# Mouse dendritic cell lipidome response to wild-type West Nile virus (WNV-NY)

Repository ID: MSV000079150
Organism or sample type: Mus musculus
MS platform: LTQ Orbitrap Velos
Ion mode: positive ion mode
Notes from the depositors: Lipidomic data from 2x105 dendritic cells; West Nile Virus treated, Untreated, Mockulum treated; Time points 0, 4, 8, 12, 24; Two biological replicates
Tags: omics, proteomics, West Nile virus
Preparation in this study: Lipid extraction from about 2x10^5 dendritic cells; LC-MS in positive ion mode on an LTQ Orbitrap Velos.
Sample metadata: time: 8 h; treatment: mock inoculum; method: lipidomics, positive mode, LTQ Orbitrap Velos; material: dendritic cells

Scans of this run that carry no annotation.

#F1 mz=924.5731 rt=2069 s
377.129; 26 | 588.618; 45 | 642.840; 70 | 697.447; 27 | 706.611; 100 | 797.664; 34 | 839.491; 24 | 871.837; 72 | 878.811; 44 | 906.733; 62

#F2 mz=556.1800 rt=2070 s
255.201; 8 | 311.331; 6 | 499.329; 9 | 500.322; 100 | 511.479; 17 | 512.355; 6 | 528.210; 6 | 538.366; 43 | 539.451; 65 | 547.549; 9

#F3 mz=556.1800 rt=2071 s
243.171; 11 | 311.347; 19 | 470.859; 11 | 493.449; 19 | 499.325; 28 | 500.332; 100 | 511.569; 22 | 538.200; 41 | 539.450; 66 | 547.013; 21

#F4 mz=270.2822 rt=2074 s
71.105; 15 | 85.091; 11 | 88.053; 100 | 121.150; 5 | 130.138; 49 | 144.088; 10 | 172.209; 38

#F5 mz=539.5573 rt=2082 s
270.220; 100 | 506.074; 6 | 521.576; 11 | 522.293; 11 | 523.312; 3

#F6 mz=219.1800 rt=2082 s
95.050; 1 | 105.046; 1 | 141.002; 16 | 203.145; 1 | 219.177; 100

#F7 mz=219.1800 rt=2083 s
121.125; 9 | 141.010; 100 | 145.137; 24 | 163.143; 25 | 177.130; 21 | 177.988; 19 | 191.197; 17 | 201.155; 10 | 202.170; 12 | 202.998; 11

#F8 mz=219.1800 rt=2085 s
140.998; 100 | 159.056; 6 | 173.161; 8 | 173.921; 9 | 183.187; 7 | 190.088; 10 | 191.178; 17 | 192.162; 7 | 201.235; 10 | 203.246; 17

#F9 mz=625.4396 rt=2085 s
117.012; 68 | 219.176; 100 | 275.751; 26 | 418.167; 39 | 435.165; 79 | 436.167; 98 | 443.800; 27 | 456.129; 35 | 474.988; 34 | 515.232; 27

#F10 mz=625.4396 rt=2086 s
219.120; 62 | 417.174; 24 | 418.220; 62 | 419.218; 69 | 512.309; 16 | 568.346; 41 | 569.367; 100 | 595.279; 24 | 607.514; 27 | 608.505; 47

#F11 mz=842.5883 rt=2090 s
265.238; 43 | 523.821; 40 | 558.445; 52 | 585.528; 100 | 600.652; 54 | 624.432; 41 | 757.112; 41 | 757.744; 55 | 824.995; 68 | 825.755; 57

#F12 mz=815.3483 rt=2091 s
116.969; 60 | 174.834; 3 | 184.076; 18 | 195.038; 100 | 339.044; 3 | 415.159; 3 | 543.718; 3 | 572.028; 3 | 753.704; 3 | 778.828; 3

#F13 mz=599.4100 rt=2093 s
120.983; 9 | 149.956; 4 | 179.050; 24 | 219.176; 77 | 220.180; 100 | 221.183; 37 | 277.043; 5 | 541.482; 4 | 543.206; 4 | 584.187; 4

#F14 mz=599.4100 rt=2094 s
219.154; 88 | 220.133; 100 | 221.117; 35 | 525.329; 2 | 526.385; 8 | 543.291; 3 | 580.108; 2 | 581.070; 3 | 582.260; 34

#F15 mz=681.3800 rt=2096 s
195.100; 8 | 311.363; 15 | 508.356; 9 | 547.116; 34 | 621.535; 36 | 622.479; 100 | 636.440; 71 | 663.423; 29 | 664.871; 8 | 672.912; 71

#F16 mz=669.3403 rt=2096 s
181.028; 15 | 245.096; 7 | 283.112; 10 | 313.123; 28 | 369.186; 100 | 501.148; 4 | 557.212; 47 | 613.275; 99 | 624.326; 15 | 669.337; 52

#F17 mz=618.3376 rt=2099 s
369.233; 44 | 533.334; 43 | 557.049; 40 | 561.462; 65 | 562.310; 99 | 583.417; 38 | 597.987; 27 | 599.610; 65 | 600.483; 100 | 601.480; 97

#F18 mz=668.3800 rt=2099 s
272.212; 3 | 335.180; 3 | 336.184; 5 | 337.186; 3 | 510.195; 10 | 511.197; 17 | 566.257; 6 | 567.261; 15 | 622.320; 13 | 623.324; 100

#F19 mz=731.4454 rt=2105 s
383.238; 10 | 433.698; 7 | 619.531; 11 | 658.497; 31 | 675.448; 42 | 685.300; 8 | 696.503; 12 | 713.577; 34 | 714.439; 100 | 715.501; 7

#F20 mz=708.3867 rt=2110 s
291.245; 5 | 607.515; 5 | 621.335; 93 | 651.220; 2 | 663.555; 100 | 664.414; 6 | 667.362; 42 | 690.311; 7 | 691.392; 7 | 697.247; 5

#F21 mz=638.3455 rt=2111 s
337.027; 4 | 353.191; 3 | 354.197; 5 | 393.090; 8 | 394.093; 8 | 525.184; 8 | 526.188; 25 | 581.244; 8 | 582.250; 100

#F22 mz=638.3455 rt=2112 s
526.267; 2 | 581.273; 19 | 582.246; 100 | 583.290; 4 | 621.335; 38

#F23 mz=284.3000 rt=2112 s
102.138; 3 | 152.183; 3 | 164.131; 4 | 185.180; 2 | 213.247; 3 | 248.257; 27 | 249.268; 61 | 266.264; 52 | 267.262; 100 | 268.063; 3

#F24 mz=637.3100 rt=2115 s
353.191; 5 | 393.091; 6 | 525.185; 18 | 581.248; 100 | 637.305; 35

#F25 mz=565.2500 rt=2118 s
215.100; 5 | 241.254; 3 | 271.218; 10 | 279.153; 5 | 281.289; 3 | 335.184; 18 | 453.166; 8 | 509.210; 100 | 509.846; 5 | 547.475; 2

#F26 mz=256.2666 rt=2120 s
102.053; 18 | 149.174; 11 | 179.948; 34 | 192.124; 16 | 196.033; 25 | 220.207; 11 | 221.196; 15 | 228.233; 19 | 238.178; 100 | 239.074; 55

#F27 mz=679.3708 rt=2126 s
169.093; 32 | 491.155; 24 | 505.547; 28 | 506.519; 21 | 595.218; 33 | 605.494; 22 | 616.756; 27 | 621.438; 18 | 661.547; 40 | 662.665; 100

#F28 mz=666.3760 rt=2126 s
215.145; 3 | 223.054; 4 | 271.208; 7 | 279.117; 8 | 335.181; 11 | 433.159; 4 | 453.127; 7 | 509.190; 38 | 565.254; 16 | 621.316; 100

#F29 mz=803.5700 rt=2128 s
219.132; 100 | 220.212; 68 | 546.522; 8 | 561.569; 11 | 574.418; 11 | 718.720; 9 | 723.573; 10 | 730.612; 9 | 785.840; 20 | 786.595; 53

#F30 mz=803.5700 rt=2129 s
204.167; 10 | 219.149; 100 | 220.202; 97 | 221.168; 27 | 655.297; 8 | 730.524; 28 | 768.567; 12 | 784.617; 13 | 785.710; 32 | 786.656; 54
